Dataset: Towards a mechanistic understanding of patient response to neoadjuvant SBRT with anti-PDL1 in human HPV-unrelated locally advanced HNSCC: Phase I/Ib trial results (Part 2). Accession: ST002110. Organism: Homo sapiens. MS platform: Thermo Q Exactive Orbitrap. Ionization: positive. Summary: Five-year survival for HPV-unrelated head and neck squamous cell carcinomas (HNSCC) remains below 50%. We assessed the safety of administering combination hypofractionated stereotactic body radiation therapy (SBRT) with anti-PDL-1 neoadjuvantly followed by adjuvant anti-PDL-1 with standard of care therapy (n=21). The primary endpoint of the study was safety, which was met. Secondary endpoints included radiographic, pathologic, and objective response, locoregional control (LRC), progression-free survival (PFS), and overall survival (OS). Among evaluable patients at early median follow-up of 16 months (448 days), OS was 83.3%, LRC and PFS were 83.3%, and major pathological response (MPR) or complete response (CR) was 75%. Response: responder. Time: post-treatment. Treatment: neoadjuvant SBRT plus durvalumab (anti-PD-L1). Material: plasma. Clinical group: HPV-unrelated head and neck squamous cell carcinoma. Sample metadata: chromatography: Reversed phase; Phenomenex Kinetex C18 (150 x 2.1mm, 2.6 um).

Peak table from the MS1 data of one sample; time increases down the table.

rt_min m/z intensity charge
1.81 400.254 1.2e5 -
1.81 169.977 7.7e4 -
1.81 73.065 6.1e4 -
1.81 132.957 5.6e4 -
1.82 155.118 4.1e5 -
1.82 165.076 3.0e5 -
1.82 321.130 2.8e5 -
1.82 91.505 2.0e5 -
1.82 110.522 1.6e5 -
1.82 332.243 1.4e5 -
1.82 227.175 1.3e5 -
1.82 108.023 9.7e4 -
1.82 89.008 7.5e4 -
1.82 115.088 7.1e4 -
1.82 90.055 5.4e4 -
1.82 135.080 4.1e5 -
1.82 378.111 3.2e5 -
1.82 196.017 3.1e5 -
1.82 172.133 3.0e5 -
1.82 172.956 2.9e5 -
1.82 191.081 2.2e5 -
1.82 228.007 1.8e5 -
1.82 139.018 1.8e5 -
1.82 143.981 1.8e5 -
1.82 300.216 1.7e5 -
1.82 69.045 1.3e5 -
1.82 152.995 1.2e5 -
1.82 353.116 1.2e5 -
1.82 126.972 1.2e5 -
1.82 137.987 1.1e5 -
1.82 182.012 1.1e5 -
1.82 98.961 1.1e5 -
1.82 150.996 1.0e5 -
1.82 182.022 9.4e4 -
1.82 614.776 9.0e4 -
1.82 130.008 8.9e4 -
1.82 219.976 8.6e4 -
1.82 171.034 8.1e4 -
1.82 199.988 7.7e4 -
1.82 119.090 7.2e4 -
1.82 237.020 7.0e4 -
1.83 215.983 4.9e5 -
1.83 174.957 3.9e5 -
1.83 226.012 3.5e5 -
1.83 312.216 3.5e5 -
1.83 190.979 3.2e5 -
1.83 124.087 3.1e5 -
1.83 273.169 3.0e5 -
1.83 153.993 3.0e5 -
1.83 186.222 2.9e5 -
1.83 271.165 2.7e5 -
1.83 217.979 2.7e5 -
1.83 227.010 2.5e5 -
1.83 218.978 2.4e5 -
1.83 137.096 2.3e5 -
1.83 74.096 2.3e5 -
1.83 185.114 2.1e5 -
1.83 464.191 2.0e5 -
1.83 213.983 2.0e5 -
1.83 109.022 1.9e5 -
1.83 181.988 1.8e5 -
1.83 192.976 1.8e5 -
1.83 178.991 1.8e5 -
1.83 659.834 1.5e5 -
1.83 200.012 1.5e5 -
1.83 130.522 1.5e5 -
1.83 98.014 1.4e5 -
1.83 177.127 1.4e5 -
1.83 150.128 1.3e5 -
1.83 172.975 1.3e5 -
1.83 116.524 1.3e5 -
1.83 194.975 1.2e5 -
1.83 421.125 1.2e5 -
1.83 177.952 1.1e5 -
1.83 133.530 1.1e5 -
1.83 124.956 1.1e5 -
1.83 123.040 1.1e5 -
1.83 117.959 1.0e5 -
1.83 113.071 9.8e4 -
1.83 165.091 9.5e4 -
1.83 195.101 9.4e4 -
1.83 209.201 9.3e4 -
1.83 313.162 9.0e4 -
1.83 265.705 9.0e4 -
1.83 186.987 8.7e4 -
1.83 271.153 8.6e4 -
1.83 151.035 8.5e4 -
1.83 125.096 7.5e4 -
1.83 165.983 7.2e4 -
1.83 636.758 7.1e4 -
1.83 200.070 1.4e5 -
1.83 138.995 1.3e5 -
1.83 718.280 1.1e5 -
1.83 102.509 8.6e4 -
1.84 181.086 1.7e5 -
1.84 442.055 1.6e5 -
1.84 259.117 1.5e5 -
1.84 356.264 1.3e5 -
1.84 193.122 1.2e5 -
1.84 295.211 1.2e5 -
1.84 209.013 9.5e4 -
1.84 165.031 7.0e4 -
1.84 69.070 3.6e5 -
1.84 186.059 3.4e5 -
1.84 85.065 2.2e5 -
1.84 153.139 1.7e5 -
1.84 132.035 1.7e5 -
1.84 251.185 1.7e5 -
1.84 202.217 1.5e5 -
1.84 177.054 1.4e5 -
1.84 323.034 1.3e5 -
1.84 497.050 1.2e5 -
1.84 444.316 1.2e5 -
1.84 225.112 1.1e5 -
1.84 135.117 9.1e4 -
1.84 211.132 7.3e4 -
1.84 122.096 7.1e4 -
1.84 95.085 5.8e4 -
1.84 253.143 4.7e4 -
1.85 137.133 4.8e5 -
1.85 186.558 3.2e5 2
1.85 582.247 3.0e5 1
1.85 133.101 2.3e5 -
1.85 164.546 2.3e5 -
1.85 287.033 1.7e5 -
1.85 277.102 1.6e5 -
1.85 81.070 1.6e5 -
1.85 299.127 1.6e5 -
1.85 326.032 1.4e5 -
1.85 286.035 1.3e5 -
1.85 161.096 1.0e5 -
1.85 198.148 7.4e4 -
1.85 465.268 4.7e5 -
1.85 585.270 4.7e5 1
1.85 513.247 4.0e5 -
1.85 151.112 3.9e5 -
1.85 142.086 3.8e5 -
1.85 514.186 3.6e5 -
1.85 169.122 2.8e5 -
1.85 482.295 2.5e5 -
1.85 527.182 1.9e5 -
1.85 185.059 1.9e5 -
1.85 166.045 1.9e5 -
1.85 336.077 1.8e5 -
1.85 518.192 1.8e5 -
1.85 495.236 1.8e5 -
1.85 557.164 1.7e5 -
1.85 471.277 1.7e5 -
1.85 124.076 1.7e5 -
1.85 170.081 1.7e5 -
1.85 242.011 1.6e5 -
1.85 205.143 1.4e5 -
1.85 334.077 1.2e5 -
1.85 146.117 1.2e5 -
1.85 123.117 9.9e4 -
1.85 84.052 9.7e4 -
1.85 482.323 8.4e4 -
1.85 190.050 6.7e4 -
1.86 244.011 3.0e5 -
1.86 246.006 1.4e5 -
1.86 289.057 1.0e5 -
1.86 116.070 9.3e4 -
1.86 675.543 8.2e4 -
1.86 247.166 5.4e4 -
1.87 205.107 3.2e5 -
1.87 335.078 2.3e5 -
1.87 334.185 1.1e5 -
1.87 329.087 7.5e4 -
1.87 153.091 4.4e5 -
1.87 508.171 2.9e5 -
1.87 371.110 2.0e5 -
1.87 328.248 2.0e5 -
1.87 267.120 1.6e5 -
1.87 227.128 1.5e5 -
1.87 390.071 1.1e5 -
1.87 389.074 9.4e4 -
1.87 508.376 7.4e4 -
1.87 479.188 5.6e4 -
1.87 83.039 4.4e4 -
1.88 215.983 3.0e5 -
1.88 108.044 2.8e5 -
1.88 196.520 2.3e5 -
1.88 112.519 2.0e5 -
1.88 327.216 2.0e5 -
1.88 160.087 1.8e5 -
1.88 345.227 1.7e5 -
1.88 209.117 1.7e5 -
1.88 367.096 1.7e5 -
1.88 195.519 1.6e5 -
1.88 190.097 1.6e5 -
1.88 218.024 1.6e5 -
1.88 133.076 1.3e5 -
1.88 199.169 1.3e5 -
1.88 351.101 1.2e5 -
1.88 127.112 1.1e5 -
1.88 210.128 1.1e5 -
1.88 145.122 1.1e5 -
1.88 117.959 8.4e4 -
1.88 89.008 8.3e4 -
1.88 102.055 8.2e4 -
